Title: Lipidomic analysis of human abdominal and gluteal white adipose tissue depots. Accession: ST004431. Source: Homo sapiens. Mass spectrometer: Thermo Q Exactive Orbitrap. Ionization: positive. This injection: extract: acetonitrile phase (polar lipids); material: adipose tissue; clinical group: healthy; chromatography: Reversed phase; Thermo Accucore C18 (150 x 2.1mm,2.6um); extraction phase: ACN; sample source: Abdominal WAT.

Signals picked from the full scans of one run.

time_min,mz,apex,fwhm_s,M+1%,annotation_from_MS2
13.16,576.5363,8.8e5,13,42,
13.16,786.2540,6.7e5,13,75,
13.16,429.2409,6.5e5,930,30,
13.47,772.6228,2.8e6,22,48,PC O-36:2; C44H86NO7P [M+H]+
13.52,565.5682,1.2e7,14,40,
13.52,587.5499,8.2e6,14,40,
13.52,610.6260,1.9e6,14,43,
13.56,638.5734,7.1e5,14,45,DG 36:2; C39H72O5 [M+NH4]+
13.56,643.5288,6.8e5,11,44,
13.65,617.5131,1.4e6,14,40,
13.65,612.5578,9.0e5,14,36,DG 34:1; C37H70O5 [M+NH4]+
13.70,730.5764,6.5e6,14,46,C41H81NO7P+
13.70,773.6554,3.3e6,19,44,SM 39:1;O2; C44H89N2O6P [M+H]+
13.70,752.5584,1.4e6,14,44,
13.70,1026.1958,8.0e5,11,92,
13.70,774.5408,7.0e5,14,48,
13.74,698.2569,9.4e6,14,70,
13.74,799.6707,4.9e6,22,51,SM 41:2;O2; C46H91N2O6P [M+H]+
13.88,996.3122,9.4e5,13,98,
13.92,813.6864,1.6e7,22,52,SM 42:2;O2; C47H93N2O6P [M+H]+
13.97,835.6684,1.5e6,22,54,C47H93N2NaO6P+
13.97,481.4743,7.7e5,14,30,C30H61N2O2+
14.06,970.7291,6.6e5,14,62,
14.29,832.2421,8.4e7,14,80,
14.29,860.2722,8.1e5,14,78,
14.38,787.6704,3.9e7,19,50,
14.38,647.4600,2.0e7,14,45,
14.38,877.6396,7.2e5,21,53,
14.42,809.6523,4.9e6,16,48,
14.83,1070.3318,6.8e5,11,103,
14.92,772.2761,5.8e6,14,75,
15.06,593.5997,3.3e6,14,42,
15.06,615.5816,2.3e6,14,44,
15.15,801.6861,7.2e6,24,51,
15.15,823.6682,7.7e5,27,50,
15.28,906.2611,6.6e7,13,88,
15.33,934.2914,7.4e5,13,75,
15.82,815.7023,9.0e6,25,53,SM 42:1;O2; C47H95N2O6P [M+H]+
15.82,837.6841,9.8e5,25,54,
15.96,846.2948,3.7e6,13,81,
16.23,980.2798,6.6e7,14,94,
16.23,1009.3100,9.2e5,11,88,
16.23,1008.3090,8.4e5,11,-,
16.87,920.3139,2.7e6,14,90,
17.09,1054.2986,5.8e7,11,101,
17.09,1082.3282,8.7e5,11,104,
17.18,721.5788,1.1e6,14,46,
17.18,699.5970,1.0e6,14,42,
17.73,994.3327,1.8e6,11,96,
17.86,1128.3180,5.5e7,14,110,
17.86,1156.3466,9.3e5,14,109,
18.45,1068.3520,9.7e5,14,104,
18.59,818.7253,1.3e6,19,63,
18.59,823.6807,1.1e6,19,54,
18.59,766.6938,7.8e5,22,50,TG 44:1; C47H88O6 [M+NH4]+
18.73,792.7095,1.0e6,30,53,TG 46:2; C49H90O6 [M+NH4]+
18.73,797.6649,9.0e5,30,48,C49H90O6 [M+Na]+
18.73,844.7410,8.4e5,32,53,TG 50:4; C53H94O6 [M+NH4]+
18.90,896.7713,8.7e5,21,57,TG 54:6; C57H98O6 [M+NH4]+
18.95,901.7275,6.9e5,21,63,C57H98O6 [M+Na]+
19.08,870.7571,7.7e5,37,59,TG 52:5; C55H96O6 [M+NH4]+
19.08,875.7121,6.7e5,16,54,
19.62,820.7406,2.8e6,32,55,TG 48:2; C51H94O6 [M+NH4]+
19.62,825.6959,2.2e6,32,57,C51H94O6 [M+Na]+
19.71,851.7114,3.8e6,16,61,C53H96O6 [M+Na]+
19.71,705.5838,1.4e6,13,45,
19.71,700.6286,8.8e5,13,43,
19.75,846.7561,5.1e6,16,58,TG 50:3; C53H96O6 [M+NH4]+
19.75,898.7874,3.7e6,19,67,TG 54:5; C57H100O6 [M+NH4]+
19.75,903.7425,2.8e6,19,61,C57H100O6 [M+Na]+
19.75,794.7247,2.3e6,16,54,
19.75,799.6800,1.8e6,16,51,
19.75,867.6851,6.8e5,16,58,
19.88,872.7719,5.0e6,19,63,
19.88,877.7271,3.7e6,19,61,
19.88,893.7009,7.2e5,19,65,
19.93,768.7091,8.4e5,16,49,
19.93,773.6643,6.5e5,16,50,
20.68,900.8027,9.5e6,16,63,
20.68,905.7579,7.1e6,16,62,
20.68,921.7317,1.3e6,16,66,
20.68,869.7004,1.1e6,16,56,
20.73,848.7716,9.5e6,16,58,TG 50:2; C53H98O6 [M+NH4]+
20.73,853.7269,6.5e6,16,61,C53H98O6 [M+Na]+
20.82,874.7872,2.3e7,14,60,
20.82,879.7423,1.4e7,14,61,
20.82,895.7160,2.7e6,14,60,
20.82,903.8175,7.9e5,22,31,
20.86,822.7562,7.1e6,16,56,TG 48:1; C51H96O6 [M+NH4]+
20.86,827.7114,4.6e6,14,59,C51H96O6 [M+Na]+
20.86,843.6851,7.2e5,14,55,
20.95,735.5406,8.5e5,16,44,
21.09,796.7408,1.4e6,16,54,TG 46:0; C49H94O6 [M+NH4]+
21.09,801.6961,1.1e6,16,55,
21.58,902.8193,9.0e6,13,64,TG 54:3; C57H104O6 [M+NH4]+
21.58,907.7744,6.8e6,13,64,C57H104NaO6+
21.58,923.7479,1.1e6,13,63,
21.76,876.8034,2.4e7,11,61,TG 52:2; C55H102O6 [M+NH4]+
21.76,881.7584,1.6e7,14,61,C55H102O6 [M+Na]+
21.76,897.7320,2.6e6,14,61,
21.76,905.8339,8.3e5,22,29,
21.94,850.7876,7.0e6,13,58,
21.94,855.7429,5.3e6,13,57,
21.94,871.7165,7.0e5,16,65,
22.21,824.7722,1.3e6,16,55,
22.21,829.7278,9.6e5,16,57,
22.79,904.8349,2.3e6,16,65,TG 54:2; C57H106O6 [M+NH4]+
22.79,909.7903,2.0e6,14,58,
23.01,878.8191,1.8e6,16,64,TG 52:1; C55H104O6 [M+NH4]+
23.01,883.7745,1.6e6,16,60,C55H104O6 [M+Na]+
27.57,395.3645,7.2e5,1281,-,C24H47N2O2+
28.02,418.2445,1.1e6,1122,-,C20H36NO8+
28.50,369.1259,6.8e5,796,-,C21H22O4P+
28.90,327.0088,1.2e6,751,-,
28.94,446.2760,1.1e6,1278,-,C22H40NO8+
30.05,329.0058,1.2e6,794,-,
30.98,279.1597,1.3e6,794,-,C16H23O4+
31.16,313.1441,1.0e6,799,-,C19H20O4 [M+H]+
32.13,327.0787,1.2e6,794,-,
32.13,251.1859,7.6e5,1700,16,C12H27O5+
32.27,393.2992,8.7e5,1222,-,
32.27,441.2987,6.7e5,714,-,
32.31,413.2672,7.5e6,1122,27,
32.31,352.8982,1.1e6,324,-,
32.49,420.8859,1.6e6,300,-,
32.53,301.1417,2.0e6,1013,-,
32.53,335.1260,1.6e6,711,-,
32.53,488.8736,1.3e6,271,8,
32.58,304.3005,1.5e6,574,23,C21H38N [M]+
32.58,326.3788,1.3e6,1267,26,
32.58,556.8612,1.2e6,245,9,
32.58,624.8487,1.0e6,223,-,
32.58,692.8362,8.7e5,213,16,
32.58,760.8236,8.4e5,130,14,
32.58,447.9050,8.1e5,181,-,
32.58,515.8928,6.6e5,138,-,
32.58,828.8112,6.5e5,80,18,
32.62,430.9146,2.3e7,13,7,
32.62,362.9268,1.6e7,13,6,
32.62,498.9022,1.6e7,13,8,
32.62,566.8897,1.3e7,13,9,
32.62,634.8771,1.0e7,13,10,
32.62,702.8646,9.4e6,11,12,
32.62,770.8520,8.2e6,11,12,
32.62,838.8395,6.1e6,11,14,
32.62,906.8270,4.6e6,11,15,
32.62,974.8145,3.4e6,11,16,
32.62,294.9394,2.7e6,13,5,
32.62,1042.8024,2.5e6,11,17,
32.62,1110.7898,1.9e6,11,18,
32.62,804.8458,1.8e6,11,-,
32.62,736.8585,1.5e6,11,-,
32.62,872.8332,1.3e6,11,-,
32.62,1178.7776,1.2e6,11,-,
32.62,940.8207,1.1e6,11,-,
32.62,256.9625,1.0e6,16,-,
32.62,668.8713,8.3e5,11,-,
32.62,1008.8087,8.0e5,8,-,
32.62,270.9782,7.8e5,104,-,
32.66,446.8886,1.3e6,11,-,
32.66,514.8763,9.1e5,11,-,
32.66,378.9009,8.6e5,11,-,
32.66,582.8637,8.0e5,11,-,
32.71,300.8960,1.3e6,16,-,
32.71,368.8835,1.1e6,16,-,
32.71,436.8714,1.1e6,16,-,
32.71,504.8592,9.2e5,16,-,
32.71,572.8468,7.9e5,16,-,
